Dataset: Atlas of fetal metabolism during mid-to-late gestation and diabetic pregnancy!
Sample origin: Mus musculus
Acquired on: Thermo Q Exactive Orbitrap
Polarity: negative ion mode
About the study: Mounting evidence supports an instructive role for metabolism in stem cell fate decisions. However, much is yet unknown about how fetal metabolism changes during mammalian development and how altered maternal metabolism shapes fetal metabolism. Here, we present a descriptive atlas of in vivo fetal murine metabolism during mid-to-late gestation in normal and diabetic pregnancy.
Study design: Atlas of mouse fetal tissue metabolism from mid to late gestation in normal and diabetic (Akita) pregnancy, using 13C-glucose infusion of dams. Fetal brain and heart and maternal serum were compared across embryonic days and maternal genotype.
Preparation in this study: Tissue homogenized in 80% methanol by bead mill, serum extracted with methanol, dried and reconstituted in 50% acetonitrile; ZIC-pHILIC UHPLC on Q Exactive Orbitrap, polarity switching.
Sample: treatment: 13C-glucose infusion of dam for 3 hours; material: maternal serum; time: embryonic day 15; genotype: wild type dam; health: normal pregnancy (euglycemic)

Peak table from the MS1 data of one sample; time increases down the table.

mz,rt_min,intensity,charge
291.1042,11.33,5.0e4,-
725.1114,11.33,4.9e4,-
162.8918,11.33,4.2e4,-
621.1270,11.33,3.4e4,1
291.1529,11.33,3.4e4,-
627.0896,11.33,2.8e4,-
629.1115,11.33,2.7e4,-
291.1090,11.33,2.7e4,-
794.2591,11.33,2.6e4,-
720.0532,11.33,2.2e4,-
475.0208,11.33,1.9e4,-
164.8940,11.33,1.5e4,-
823.0839,11.33,1.5e4,-
521.0633,11.33,1.5e4,-
170.0808,11.33,1.4e4,-
112.0388,11.33,1.4e4,-
427.0146,11.33,1.4e4,-
161.8926,11.33,1.4e4,-
434.9987,11.33,1.3e4,-
411.0406,11.38,2.0e5,1
291.1414,11.38,9.0e4,-
502.1691,11.38,5.8e4,1
473.0322,11.38,4.5e4,-
291.1478,11.38,3.8e4,-
491.0426,11.38,3.3e4,-
291.0456,11.38,3.2e4,-
240.8696,11.38,3.1e4,-
291.0124,11.38,3.0e4,-
237.8700,11.38,2.2e4,-
160.8911,11.38,2.2e4,-
649.1171,11.38,2.1e4,-
159.8925,11.38,1.9e4,-
471.0071,11.38,1.9e4,-
234.8708,11.38,1.7e4,-
156.8934,11.38,1.7e4,-
207.0134,11.38,1.6e4,-
182.9831,11.38,1.5e4,-
335.0460,11.43,2.3e5,1
433.0240,11.43,6.4e4,-
248.0224,11.43,5.5e4,-
357.0278,11.43,5.5e4,-
351.0205,11.43,4.5e4,-
185.0279,11.43,4.1e4,-
524.1509,11.43,3.9e4,-
495.0145,11.43,2.5e4,-
238.8689,11.43,2.1e4,-
391.0073,11.43,2.1e4,-
204.0320,11.43,1.8e4,-
184.9256,11.43,1.4e4,-
182.9876,11.49,1.3e5,-
184.9851,11.49,4.4e4,-
182.9964,11.49,4.0e4,-
455.0051,11.49,2.0e4,-
230.9851,11.49,1.7e4,-
373.0010,11.49,1.6e4,-
467.9560,11.49,1.6e4,-
546.1329,11.49,1.4e4,-
182.9457,11.54,4.2e4,-
196.9274,11.54,2.9e4,-
182.9760,11.54,2.3e4,-
174.9163,11.54,2.1e4,-
234.9825,11.60,6.9e4,-
94.9914,11.60,6.1e4,-
231.9909,11.60,4.9e4,-
224.9144,11.60,4.9e4,-
228.9307,11.60,4.1e4,-
158.9329,11.60,3.2e4,-
286.0119,11.60,2.8e4,-
180.9508,11.60,2.5e4,-
238.9093,11.60,1.6e4,-
236.9203,11.60,1.5e4,-
238.8996,11.60,1.5e4,-
250.9563,11.60,1.4e4,-
244.9046,11.60,1.4e4,-
240.8888,11.60,1.3e4,-
134.9238,11.60,1.2e4,-
188.9380,11.66,9.8e4,-
158.9425,11.66,9.4e4,-
118.9500,11.66,9.2e4,-
136.9606,11.66,5.3e4,-
204.9118,11.66,5.0e4,-
206.9486,11.66,4.0e4,-
320.8940,11.66,3.1e4,-
394.0763,11.66,2.7e4,-
235.9859,11.66,2.1e4,-
274.9753,11.66,2.0e4,-
300.9015,11.66,1.8e4,-
134.9715,11.66,1.7e4,-
360.8677,11.66,1.5e4,-
254.9181,11.66,1.4e4,-
290.0283,11.66,1.4e4,-
358.8788,11.66,1.3e4,-
260.9279,11.66,1.3e4,-
183.0297,11.71,1.3e5,-
153.0653,11.71,3.9e4,-
185.0254,11.71,3.8e4,-
323.1447,11.71,2.5e4,-
178.9019,11.71,1.4e4,-
246.9907,11.77,4.7e4,-
327.0303,11.77,2.1e4,-
198.9160,11.77,1.6e4,-
254.9121,11.77,1.5e4,-
182.8951,11.83,1.0e5,-
287.0379,11.83,7.6e4,-
190.9463,11.83,5.9e4,-
145.0767,11.83,5.8e4,-
196.8930,11.83,1.9e4,-
307.0279,11.83,1.8e4,-
455.1256,11.83,1.8e4,-
303.0117,11.83,1.7e4,-
286.9329,11.83,1.4e4,-
116.9270,11.89,3.9e5,-
237.1233,11.89,3.3e5,1
251.0614,11.89,1.5e5,-
145.0494,11.89,8.3e4,-
216.9270,11.89,7.9e4,-
291.0541,11.89,7.3e4,-
308.0563,11.89,7.0e4,-
334.1405,11.89,5.6e4,-
281.0298,11.89,5.5e4,-
267.0356,11.89,4.4e4,-
385.0154,11.89,4.3e4,-
245.0534,11.89,4.3e4,-
223.0867,11.89,3.6e4,-
199.0682,11.89,3.5e4,-
381.0876,11.89,3.3e4,1
359.1059,11.89,3.3e4,-
201.0631,11.89,2.7e4,-
145.0724,11.89,2.6e4,-
176.9343,11.89,2.5e4,-
252.9232,11.89,2.5e4,-
238.1074,11.89,2.4e4,-
449.1178,11.89,2.4e4,-
476.1435,11.89,2.1e4,-
615.0933,11.89,2.0e4,-
435.1217,11.89,1.6e4,-
361.0818,11.89,1.6e4,-
195.0499,11.89,1.6e4,-
230.0749,11.89,1.6e4,-
185.1171,11.89,1.5e4,-
181.0576,11.89,1.4e4,-
145.0604,11.89,1.3e4,-
319.0621,11.95,3.3e5,-
229.0793,11.95,2.5e5,1
169.0967,11.95,2.0e5,1
194.9045,11.95,1.9e5,-
265.0466,11.95,1.5e5,-
353.1768,11.95,1.2e5,1
183.0274,11.95,1.1e5,-
243.0740,11.95,1.1e5,-
433.1443,11.95,1.1e5,-
291.2028,11.95,1.1e5,-
241.0850,11.95,1.0e5,-
269.0722,11.95,7.7e4,-
345.0583,11.95,6.7e4,-
419.1483,11.95,6.6e4,-
146.0938,11.95,6.3e4,-
397.1663,11.95,5.9e4,-
306.0755,11.95,5.8e4,-
278.9195,11.95,5.0e4,-
427.0066,11.95,4.6e4,-
481.2710,11.95,4.3e4,-
117.9271,11.95,4.2e4,-
356.1846,11.95,3.8e4,-
329.1582,11.95,3.6e4,-
343.0330,11.95,3.6e4,-
351.1815,11.95,3.6e4,-
423.0356,11.95,3.4e4,-
118.0493,11.95,3.4e4,-
320.0616,11.95,3.2e4,-
447.0077,11.95,3.1e4,-
445.0171,11.95,3.0e4,-
154.0604,11.95,2.8e4,-
165.0628,11.95,2.5e4,-
115.9191,11.95,2.4e4,-
327.0481,11.95,2.3e4,-
601.2297,11.95,2.3e4,-
385.0037,11.95,2.2e4,-
413.1393,11.95,2.2e4,-
245.0223,11.95,2.1e4,-
524.9832,11.95,2.1e4,-
479.2759,11.95,2.0e4,-
321.0585,11.95,2.0e4,-
260.9090,11.95,2.0e4,-
425.0248,11.95,1.9e4,-
369.1509,11.95,1.8e4,-
574.0687,11.95,1.7e4,-
455.1140,11.95,1.7e4,-
344.0619,11.95,1.7e4,-
457.0180,11.95,1.5e4,-
188.0917,11.95,1.5e4,-
325.1605,11.95,1.4e4,-
428.9947,11.95,1.4e4,-
504.9838,11.95,1.3e4,-
230.9956,11.95,1.3e4,-
216.9175,12.01,6.0e4,-
182.9298,12.01,5.3e4,-
195.9043,12.01,3.1e4,-
145.0855,12.01,2.6e4,-
367.0402,12.01,1.8e4,-
